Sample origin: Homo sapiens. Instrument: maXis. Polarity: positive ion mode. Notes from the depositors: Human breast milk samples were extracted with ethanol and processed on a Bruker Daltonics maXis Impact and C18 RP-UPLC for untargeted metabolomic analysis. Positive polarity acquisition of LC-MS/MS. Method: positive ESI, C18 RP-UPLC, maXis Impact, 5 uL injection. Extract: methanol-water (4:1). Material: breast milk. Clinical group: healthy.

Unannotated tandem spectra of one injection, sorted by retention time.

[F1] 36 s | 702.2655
strong (>30%): 163.0598 362.0963
medium (5-30%): 145.0490 272.0642 281.0706 325.1139 353.0922 365.1042
weak (<5%): 127.0378 363.0980

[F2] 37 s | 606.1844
strong (>30%): 362.0971
medium (5-30%): 182.0324 191.0442 200.0455 264.0669 272.0708 273.0734 353.0897 365.1100 435.1316

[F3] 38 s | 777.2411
strong (>30%): 362.0978 435.1262
medium (5-30%): 264.0672 272.0608 276.9964 353.0914 397.0363 426.1180 433.0204 436.1256

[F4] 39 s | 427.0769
strong (>30%): 189.0074 261.0270 279.0384
medium (5-30%): 170.9926 177.0058 183.0529 201.0068 203.0243 280.0419 297.0525

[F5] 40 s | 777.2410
strong (>30%): 362.0994 435.1240
medium (5-30%): 264.0705 272.0605 276.9995 295.0110 353.0906 397.0393 433.0213 436.1292

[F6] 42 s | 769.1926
strong (>30%): 321.0496 483.1037
medium (5-30%): 261.0280 279.0406 365.1075 427.0726 484.1141 603.1519 604.1464 622.0290

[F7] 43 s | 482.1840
strong (>30%): 140.0677
medium (5-30%): 141.0714 182.0317 189.0160 191.0380 261.0292 262.0317 275.1522 302.0766 362.1134

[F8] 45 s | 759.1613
strong (>30%): 261.0255 279.0392 321.0498 435.0548 483.1026
medium (5-30%): 322.0490 417.0458 436.0607 484.1165 603.1398

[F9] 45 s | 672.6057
strong (>30%): 362.0956
medium (5-30%): 191.0402 200.0428 263.0602 272.0667 321.0509 353.0869 363.0992 365.1028 381.0740

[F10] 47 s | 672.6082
strong (>30%): 272.0648 362.0973
medium (5-30%): 182.0322 191.0368 263.0640 279.0438 281.0672 321.0516 344.0876 353.0935

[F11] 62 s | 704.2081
strong (>30%): 365.1058
medium (5-30%): 145.0509 163.0615 279.0313 325.1108 362.0949 644.0172
weak (<5%): 363.0937 366.1157 435.1240

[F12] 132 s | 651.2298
strong (>30%): 337.1045
medium (5-30%): 280.9988 338.1019 339.1099 365.9737 461.0232 479.8381 494.8263 531.4597 622.0241

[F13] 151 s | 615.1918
strong (>30%): 337.1037
medium (5-30%): 301.0757 338.1126
weak (<5%): 279.0923 301.8898 408.9473 414.0669 450.8845 471.6511 535.1003

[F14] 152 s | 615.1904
strong (>30%): 337.1039
medium (5-30%): 301.0721 338.1068
weak (<5%): 171.0698 249.1086 303.0733 337.1675 413.0232 429.9445 492.8524

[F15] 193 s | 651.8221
strong (>30%): 337.1060
medium (5-30%): 120.0776 130.1010 157.1306 338.1115 343.7043 348.9886 367.2383 471.2527 472.8922

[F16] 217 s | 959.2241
strong (>30%): 211.1443 286.1755
medium (5-30%): 183.1479 189.1221 287.1806 385.2437 858.9080
weak (<5%): 86.0940 858.4061 859.1472

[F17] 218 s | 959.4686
strong (>30%): 286.1760
medium (5-30%): 183.1484 211.1448 287.1799 858.3992
weak (<5%): 189.1215 385.2397 787.8641 858.8971 887.9207

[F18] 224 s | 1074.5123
strong (>30%): 286.1778
medium (5-30%): 183.1479 189.1214 211.1453 287.1808 940.1027 940.4365 940.7636 978.7743 979.1201

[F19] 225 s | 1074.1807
strong (>30%): 286.1762
medium (5-30%): 183.1488 189.1219 211.1448 287.1765 385.2450 775.0128 812.7020 839.6824 940.4371

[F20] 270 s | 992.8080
strong (>30%): 136.0758 169.1346 197.1282 205.1180 211.1430 280.1655 572.3323 608.3693 721.4587 862.4796

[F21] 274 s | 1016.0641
strong (>30%): 169.1333 171.1104 197.1295 205.1165 298.1755 325.1864 396.2278 572.3302 572.8289 622.3842

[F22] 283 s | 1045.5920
strong (>30%): 183.1486 211.1446 226.1192 410.2415
medium (5-30%): 136.0746 217.1339 340.1620 480.3183 636.3049 965.4490

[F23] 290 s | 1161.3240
strong (>30%): 136.0747 183.1507 226.1178 233.1315 268.1632 315.2005 340.1588 410.2398 473.2463 474.2348

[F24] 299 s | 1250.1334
strong (>30%): 183.1481 211.1450 226.1172 323.1712 436.2602 438.2419 470.2414 624.3778
medium (5-30%): 204.0866 511.2890

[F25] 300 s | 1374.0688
strong (>30%): 183.1480 211.1431 226.1191 436.2542
medium (5-30%): 110.0704 198.1227 323.1742 511.2893 598.2958 624.3688

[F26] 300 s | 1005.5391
strong (>30%): 183.1491 211.1435 226.1185
medium (5-30%): 101.0704 115.0893 198.1211 227.1208 323.1717 436.2531 511.2859

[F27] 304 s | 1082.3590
strong (>30%): 115.0877 183.1479 211.1443 226.1184 226.1550 436.2508
medium (5-30%): 169.1373 323.1692 624.3679 640.3713

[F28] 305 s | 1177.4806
strong (>30%): 226.1177 341.1817 436.2565
medium (5-30%): 183.1487 211.1440 323.1718 453.2457 511.2909 624.3681 905.4877

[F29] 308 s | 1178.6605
strong (>30%): 183.1495 198.1256 211.1428 226.1180 341.1799 436.2589
medium (5-30%): 323.1712 511.2857 624.3722 1059.6110

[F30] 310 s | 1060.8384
strong (>30%): 183.1474 198.1238 211.1441 226.1181 323.1704 436.2528
medium (5-30%): 169.1319 453.2436 507.2340 598.2990

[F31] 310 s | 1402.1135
strong (>30%): 183.1478 211.1432 226.1196 327.1655 436.2549 511.2852
medium (5-30%): 470.2347 598.3032 624.3714 1283.3824

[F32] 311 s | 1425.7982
strong (>30%): 183.1509 211.1415 226.1162 323.1741 436.2531 511.2907
medium (5-30%): 228.1305 470.2441 624.3653 1165.1515

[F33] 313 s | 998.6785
strong (>30%): 183.1482 211.1432 226.1185 268.1273 286.1401 323.1704 354.1783 624.3727
medium (5-30%): 381.2128 399.2265

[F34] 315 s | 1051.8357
strong (>30%): 183.1481 203.1213 211.1441 226.1183
medium (5-30%): 155.1174 197.1295 323.1701 354.1773 436.2549 511.2863

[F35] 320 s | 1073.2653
strong (>30%): 183.1488 211.1421 226.1192 624.3714
medium (5-30%): 323.1717 354.1825 436.2551 507.2238 862.4766 1059.6138

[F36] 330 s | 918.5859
strong (>30%): 183.1474 211.1438 226.1193 354.1754 511.2896
medium (5-30%): 169.1320 198.1254 323.1699 470.2445 624.3683

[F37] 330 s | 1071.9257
strong (>30%): 183.1472 211.1443 226.1196 511.2817
medium (5-30%): 226.1568 309.1550 354.1776 470.2484 640.3721 697.3717

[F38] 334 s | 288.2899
strong (>30%): 288.2871
medium (5-30%): 88.0779 106.0879 115.0534 167.0220 197.9344 201.0529 215.0258 227.9093 247.0874

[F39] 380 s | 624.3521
strong (>30%): 622.0285
medium (5-30%): 540.0050 558.0140
weak (<5%): 393.9691 413.9764 415.9734 455.9861 475.9913 477.9871 541.0040

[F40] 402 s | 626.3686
strong (>30%): 623.0286 624.0372
medium (5-30%): 136.0755 234.0501 290.9380 339.2882 540.0034 541.0117 542.0052 573.3479

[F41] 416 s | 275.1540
strong (>30%): 257.1418 275.1516
medium (5-30%): 149.0221 239.1310 240.1334
weak (<5%): 176.8926 188.0188 219.1696 235.1649 255.1735

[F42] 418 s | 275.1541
strong (>30%): 275.1529
medium (5-30%): 239.1306 257.1418
weak (<5%): 141.0653 200.9137 206.0427 240.1358 254.8347 259.1798 273.1366

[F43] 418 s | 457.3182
strong (>30%): 275.1534 293.1651
medium (5-30%): 239.1290 257.1423 276.1546 277.1873 311.1704
weak (<5%): 193.0390 280.9887 294.1608

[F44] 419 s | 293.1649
strong (>30%): 275.1524 293.1643
medium (5-30%): 131.0056 239.1340 257.1407 276.1535
weak (<5%): 240.1371 241.1015 258.1477 280.1574

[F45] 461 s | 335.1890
strong (>30%): 317.1772 335.1905
medium (5-30%): 140.9847 146.9984 149.0576 170.9928 174.9893 177.0164 185.0096 318.1828

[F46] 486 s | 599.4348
strong (>30%): 337.2048
medium (5-30%): 319.1949 320.1981 338.2103 355.2180 356.2197
weak (<5%): 319.3156 321.2284 339.2250 357.2244

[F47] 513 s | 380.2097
strong (>30%): 143.0017 157.0152 174.9905 185.0092 189.0061 199.0242 203.0197
medium (5-30%): 130.9987 170.9932 207.0703

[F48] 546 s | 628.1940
strong (>30%): 223.0647 299.0630 355.0695
medium (5-30%): 167.0576 225.0436 281.0498 285.0081 356.0670 359.0272 371.1019

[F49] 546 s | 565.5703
strong (>30%): 282.2806 310.3132
medium (5-30%): 249.1631 250.1562 281.2963 283.2840 299.3058 309.3283 311.3068 327.3336

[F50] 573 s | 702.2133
strong (>30%): 184.0722 223.0632 299.0613 355.0692 356.0709 359.0268
medium (5-30%): 225.0451 285.0117 357.0693 429.0869

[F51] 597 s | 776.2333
strong (>30%): 223.0641 299.0623 355.0694 357.0697 359.0287 429.0866
medium (5-30%): 285.0080 356.0728 371.1035 372.1030

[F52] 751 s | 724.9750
strong (>30%): 701.9599 703.9590
medium (5-30%): 435.9724 560.9857 582.0117 602.0279 683.9447 702.9713 711.9570 713.9543
